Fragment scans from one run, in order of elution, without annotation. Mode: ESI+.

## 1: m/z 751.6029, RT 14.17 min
734.5326:6%
733.6285:100%
732.8846:11%
719.5870:5%
718.6862:6%
715.6414:19%
706.6374:13%
693.6456:92%
683.5175:5%
589.5291:5%

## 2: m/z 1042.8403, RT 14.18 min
1025.9116:27%
1024.8225:100%
1014.8068:5%
1011.6741:7%
1010.7369:7%
1009.2267:5%
1006.6949:9%
996.8297:5%
983.1918:5%
956.5215:6%

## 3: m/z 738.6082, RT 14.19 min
578.5319:8%
467.3833:13%
466.3990:12%
449.3726:79%
421.3779:38%
245.1853:100%
227.1750:24%
200.1640:11%
199.1801:28%
132.1015:12%

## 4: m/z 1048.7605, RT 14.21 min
1030.8441:37%
1012.8850:3%
917.7465:6%
899.7860:4%
645.4619:3%
627.4040:100%
609.4088:40%
558.4744:5%

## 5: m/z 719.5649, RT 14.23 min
701.5934:10%
691.6334:4%
606.4528:100%
588.5183:13%
578.4908:3%
475.3920:8%
358.2437:8%
245.1195:11%

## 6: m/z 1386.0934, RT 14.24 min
1369.7546:38%
1368.8914:100%
1354.9651:33%
1351.4216:29%
1312.8948:28%
1163.0503:19%
694.7231:71%
693.8258:50%
580.5511:28%
449.3616:24%

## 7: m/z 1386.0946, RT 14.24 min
1368.9420:40%
1368.0502:47%
1350.1224:8%
1331.9939:7%
1303.0238:7%
1299.6261:13%
1052.5619:7%
753.6306:8%
693.5781:100%
449.3971:11%

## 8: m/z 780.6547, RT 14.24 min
780.6622:70%
763.6234:12%
762.6263:100%
748.6968:5%
744.6961:10%
722.6959:6%
720.7427:3%
693.5619:67%
639.5378:5%
245.1546:4%

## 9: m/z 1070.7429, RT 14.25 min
1070.7380:100%
643.3805:12%
625.3692:6%
592.4647:4%
564.4708:10%
479.3829:10%
383.2275:4%
382.3674:3%
296.1949:4%
215.1374:4%

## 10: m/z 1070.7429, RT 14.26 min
1053.7474:3%
1052.8448:32%
905.6944:6%
675.4594:17%
661.3907:100%
657.4566:5%
643.3627:41%
625.3566:4%
592.3470:5%

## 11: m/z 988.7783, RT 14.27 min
988.7763:100%
143.0700:2%

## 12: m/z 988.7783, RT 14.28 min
971.8386:37%
970.8494:100%
970.1185:31%
952.9185:20%

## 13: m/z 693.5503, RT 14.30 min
675.5501:6%
665.5040:4%
580.4811:100%
579.8427:14%
562.5020:14%
449.3613:10%
358.2321:10%
245.0945:17%
227.0897:4%

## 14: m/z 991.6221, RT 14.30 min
973.7484:63%
963.7154:60%
920.6408:90%
902.5554:32%
807.4897:30%
789.5645:32%
660.5311:20%
642.4802:30%
513.3098:100%
424.2283:18%

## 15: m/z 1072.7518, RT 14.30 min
668.5621:55%
645.3935:86%
644.3886:100%
626.3783:62%
565.4768:78%
498.3898:69%
480.3866:77%
349.0672:64%
296.1950:59%
187.1449:70%

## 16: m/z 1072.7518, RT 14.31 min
1055.7357:8%
1054.7628:89%
676.4808:7%
663.4421:76%
662.4555:100%
661.4361:36%
645.5001:35%
644.4626:40%
643.4968:19%
593.4895:7%

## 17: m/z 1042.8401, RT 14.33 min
1042.8303:100%
1025.7032:14%
1024.8212:40%
1010.9291:4%
1006.8618:5%
998.7295:4%
896.8390:3%
828.7009:4%
792.6588:4%
696.6661:5%

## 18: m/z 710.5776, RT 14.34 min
710.5713:17%
693.5469:7%
692.6094:100%
691.7256:7%
674.6448:9%

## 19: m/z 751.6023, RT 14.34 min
734.5856:6%
733.6314:100%
732.8187:20%
719.6596:5%
715.5701:15%
706.6506:7%
705.6979:4%
693.6375:16%
692.9852:4%
683.5190:4%

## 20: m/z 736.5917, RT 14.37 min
718.5343:7%
717.5367:5%
690.4708:100%
634.4085:8%
498.3767:6%
474.3782:7%
439.3882:21%
381.3176:15%
380.3152:65%
116.0702:11%

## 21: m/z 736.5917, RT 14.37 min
719.6936:24%
718.6243:100%
717.6412:32%
700.6693:12%
690.5828:48%
689.5917:14%
680.4772:6%
439.5140:7%
381.3578:8%
380.3291:23%

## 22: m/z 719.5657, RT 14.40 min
701.5461:10%
691.5027:4%
606.4324:100%
588.4374:14%
475.3785:10%
358.2439:8%
245.1096:14%

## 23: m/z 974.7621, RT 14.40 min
974.7603:100%
101.0594:1%

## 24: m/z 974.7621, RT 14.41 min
957.8247:19%
956.9119:100%
956.0171:34%
938.8796:19%

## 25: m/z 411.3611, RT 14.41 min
394.3571:5%
393.3368:100%
383.3525:5%
375.4276:6%
355.2359:6%
341.2271:6%
327.3137:4%
289.1216:7%
275.2542:5%
271.1081:6%

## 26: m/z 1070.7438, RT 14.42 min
1070.7357:100%
643.3787:20%
625.3646:13%
592.4655:10%
564.4732:21%
479.3812:26%
410.3599:9%
382.3674:10%
296.1972:11%
215.1384:10%

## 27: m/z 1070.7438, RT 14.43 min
1053.6722:7%
1052.7352:42%
905.7696:4%
679.4747:3%
675.5135:5%
661.4116:100%
647.4861:8%
643.4588:35%
625.4941:5%
592.3431:8%

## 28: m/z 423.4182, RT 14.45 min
405.4154:100%
391.3318:13%
387.4040:16%
367.2650:4%
339.2831:6%
325.3111:5%
311.2762:5%
297.3363:5%
283.2416:4%
269.2036:5%

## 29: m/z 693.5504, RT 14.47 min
675.6298:13%
674.7372:3%
580.4816:100%
579.4237:5%
562.5029:22%
449.3887:12%
358.2797:15%
245.1404:20%
227.1279:4%

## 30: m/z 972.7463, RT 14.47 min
972.7470:100%
101.0594:1%

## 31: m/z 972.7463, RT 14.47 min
955.8280:25%
954.8992:100%
954.0594:24%

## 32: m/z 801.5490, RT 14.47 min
783.6589:10%
563.4326:17%
562.4315:8%
545.4193:5%
475.3822:5%
474.3799:4%
185.0765:11%
184.0728:100%

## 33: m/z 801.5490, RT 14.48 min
784.6083:15%
783.6667:100%
782.9506:13%
769.6615:5%
765.6561:15%
743.5414:5%
563.4926:13%
562.4780:11%
219.0852:35%
184.0371:6%

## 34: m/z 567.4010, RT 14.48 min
549.4534:96%
548.4901:40%
511.2533:57%
499.3442:100%
498.4529:14%
441.1855:9%
427.3103:82%
363.2288:49%
307.0903:8%
295.1245:24%

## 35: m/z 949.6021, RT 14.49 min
949.6014:47%
875.5656:5%
672.3141:4%
671.3065:100%
670.2977:33%
639.2802:10%
627.3159:10%
598.2771:5%
597.2699:12%
525.2487:7%

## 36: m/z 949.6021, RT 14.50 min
931.7242:4%
875.6652:15%
672.2954:14%
671.3930:100%
670.4506:10%

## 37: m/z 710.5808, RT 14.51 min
693.5704:5%
692.6344:100%
691.8582:11%
674.6602:7%

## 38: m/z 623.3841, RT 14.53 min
567.3221:21%
511.2596:100%
455.1974:61%
399.1347:9%

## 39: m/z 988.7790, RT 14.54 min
970.8878:13%
699.6233:41%
698.6484:100%

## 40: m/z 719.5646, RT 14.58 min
701.6127:29%
700.7503:8%
691.5535:5%
683.5568:4%
606.4902:100%
588.5225:16%
475.4723:10%
358.2637:10%
245.1650:14%
227.1142:3%

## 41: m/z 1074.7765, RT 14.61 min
1056.8256:15%
1042.8145:6%
1038.8168:12%
942.7797:23%
928.7311:4%
786.6826:9%
768.6709:5%
750.6423:11%
654.6484:100%
622.6259:12%

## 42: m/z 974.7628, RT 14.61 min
974.7611:100%
101.0594:1%

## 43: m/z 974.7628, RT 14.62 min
956.9031:100%
956.0583:28%
938.8213:21%

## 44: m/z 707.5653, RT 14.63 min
481.3992:7%
463.3882:95%
435.3937:100%
368.3156:6%
350.3046:7%
245.1855:31%
227.1750:13%
199.1802:32%
164.0930:5%
132.1016:8%

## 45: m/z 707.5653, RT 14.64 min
689.6443:22%
688.7504:6%
679.5650:4%
594.4849:100%
576.4819:14%
463.3997:8%
358.2544:8%
245.1348:10%
227.1131:3%

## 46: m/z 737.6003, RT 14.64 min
720.6100:6%
719.6279:95%
718.6854:16%
701.6324:6%
695.6726:48%
677.6796:6%
651.6321:44%
633.6133:100%
615.6273:21%
591.6428:10%

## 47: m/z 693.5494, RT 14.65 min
675.5513:77%
674.5942:20%
657.5453:8%
637.3359:5%
594.4279:28%
580.4261:100%
562.4664:20%
449.3589:10%
358.2270:11%
245.2088:15%

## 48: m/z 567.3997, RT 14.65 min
549.4525:100%
548.5106:57%
511.3076:62%
499.3591:80%
498.5299:16%
427.2751:70%
426.3908:12%
363.2040:42%
307.1282:10%
295.0928:19%

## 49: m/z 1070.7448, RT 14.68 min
1052.7496:32%
905.7877:4%
661.3962:100%
647.3768:3%
643.4109:37%
625.3359:4%
592.3215:4%

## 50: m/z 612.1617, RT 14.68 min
387.2143:57%
367.3181:76%
305.1381:59%
246.1111:91%
177.0549:99%
135.1163:100%
133.1004:62%
109.1008:90%
97.1004:81%
95.0848:84%

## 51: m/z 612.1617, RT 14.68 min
595.1547:78%
594.5184:100%
593.5721:70%
576.5335:7%
373.0782:5%
371.0460:15%
355.0699:18%
298.9127:16%
297.0088:28%
281.0136:22%

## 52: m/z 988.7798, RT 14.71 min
988.7772:100%
699.5222:1%
698.5194:4%
143.0701:2%

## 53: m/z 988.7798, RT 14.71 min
971.8378:13%
970.9019:43%
970.2826:20%
699.6335:47%
698.6276:100%
686.5708:8%

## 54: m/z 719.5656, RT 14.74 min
701.6235:36%
700.6774:8%
683.6416:4%
606.4875:100%
588.5775:18%
587.9677:3%
475.4381:14%
358.2407:15%
245.1604:17%
227.1489:4%

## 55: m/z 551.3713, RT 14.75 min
533.4381:76%
532.5913:27%
515.5280:7%
495.2817:71%
483.3036:100%
482.4933:10%
427.2787:8%
425.2477:50%
415.2654:6%
347.1177:25%

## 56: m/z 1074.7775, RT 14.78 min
1056.7860:15%
1042.7727:6%
1038.7946:11%
942.7933:21%
928.7794:3%
786.7581:10%
768.6485:6%
750.6385:10%
654.6422:100%
622.5933:12%

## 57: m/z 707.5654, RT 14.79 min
481.3984:8%
463.3878:100%
435.3933:96%
368.3132:6%
350.3044:9%
245.1852:50%
227.1749:18%
200.1636:5%
199.1800:35%
132.1015:10%

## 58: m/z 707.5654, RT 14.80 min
689.5759:12%
679.5367:3%
594.4423:100%
576.4663:14%
463.3533:9%
358.2601:8%
245.0938:15%

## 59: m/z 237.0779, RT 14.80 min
219.2729:100%
207.0716:9%
205.1834:5%
201.2256:4%
195.0401:25%
176.0851:7%
165.1153:9%
149.1313:3%
125.1009:7%
121.0055:5%

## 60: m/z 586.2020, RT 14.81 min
568.5100:7%
567.4948:6%
537.2034:100%
536.3755:15%
241.0431:3%
240.0515:4%
239.0666:15%
238.0351:5%
237.0383:8%

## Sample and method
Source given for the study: soil microbial community
MS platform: LTQ Orbitrap Velos Pro
Preparation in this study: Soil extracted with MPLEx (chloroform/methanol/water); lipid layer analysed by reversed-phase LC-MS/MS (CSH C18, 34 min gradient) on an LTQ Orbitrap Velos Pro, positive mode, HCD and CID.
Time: 20 min after wet-up
Material: arid grassland soil
Treatment: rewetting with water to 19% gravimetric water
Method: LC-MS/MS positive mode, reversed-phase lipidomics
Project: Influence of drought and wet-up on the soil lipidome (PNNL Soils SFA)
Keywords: soil lipidomics, drought, wet-up
